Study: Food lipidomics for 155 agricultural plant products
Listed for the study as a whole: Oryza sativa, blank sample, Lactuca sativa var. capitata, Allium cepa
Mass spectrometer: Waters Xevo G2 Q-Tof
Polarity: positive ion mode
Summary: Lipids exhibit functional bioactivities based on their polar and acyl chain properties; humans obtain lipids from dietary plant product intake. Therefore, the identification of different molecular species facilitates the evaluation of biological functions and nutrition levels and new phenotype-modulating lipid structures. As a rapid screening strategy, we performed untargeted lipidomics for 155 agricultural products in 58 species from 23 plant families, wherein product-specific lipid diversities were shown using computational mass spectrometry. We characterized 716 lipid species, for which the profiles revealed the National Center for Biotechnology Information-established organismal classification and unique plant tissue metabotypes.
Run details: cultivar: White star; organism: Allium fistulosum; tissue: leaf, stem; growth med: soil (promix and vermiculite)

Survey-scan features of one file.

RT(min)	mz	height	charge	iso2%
0.39	339.0199	6.8e2	-	-
0.39	437.0470	5.0e2	-	-
0.39	338.9985	4.1e2	-	-
0.39	217.0147	3.9e2	-	-
0.39	293.0252	3.7e2	-	-
0.39	433.0330	3.4e2	-	-
0.39	332.0935	3.2e2	-	-
0.39	128.9520	3.0e2	-	-
0.39	181.0323	2.8e2	-	-
0.40	111.0270	1.4e3	-	-
0.40	287.0026	1.0e3	-	-
0.40	239.0655	6.3e2	-	-
0.40	314.9633	4.9e2	-	-
0.40	148.0312	2.9e2	-	-
0.40	125.0099	2.8e2	-	-
0.40	237.0296	1.6e3	-	-
0.40	101.0435	9.0e2	-	-
0.40	234.0204	7.2e2	-	-
0.40	177.0416	7.1e2	-	-
0.40	147.9327	4.8e2	-	-
0.40	487.0500	4.2e2	-	-
0.40	391.2786	3.1e2	-	-
0.40	179.0558	2.9e2	-	-
0.40	315.0200	2.9e2	-	-
0.41	301.0303	7.3e2	-	-
0.41	473.1059	6.5e2	-	-
0.41	537.0181	4.9e2	-	-
0.41	398.0363	4.5e2	-	-
0.41	493.0362	3.3e2	-	-
0.41	182.9881	3.3e2	-	-
0.41	171.1499	9.1e2	-	-
0.41	187.1339	8.8e2	-	-
0.41	281.0169	6.2e2	-	-
0.41	307.0299	6.1e2	-	-
0.41	147.0076	5.6e2	-	-
0.41	507.0483	4.4e2	-	-
0.41	316.9663	4.3e2	-	-
0.41	487.0348	3.6e2	-	-
0.41	187.1300	1.4e3	-	-
0.41	115.0586	1.1e3	-	-
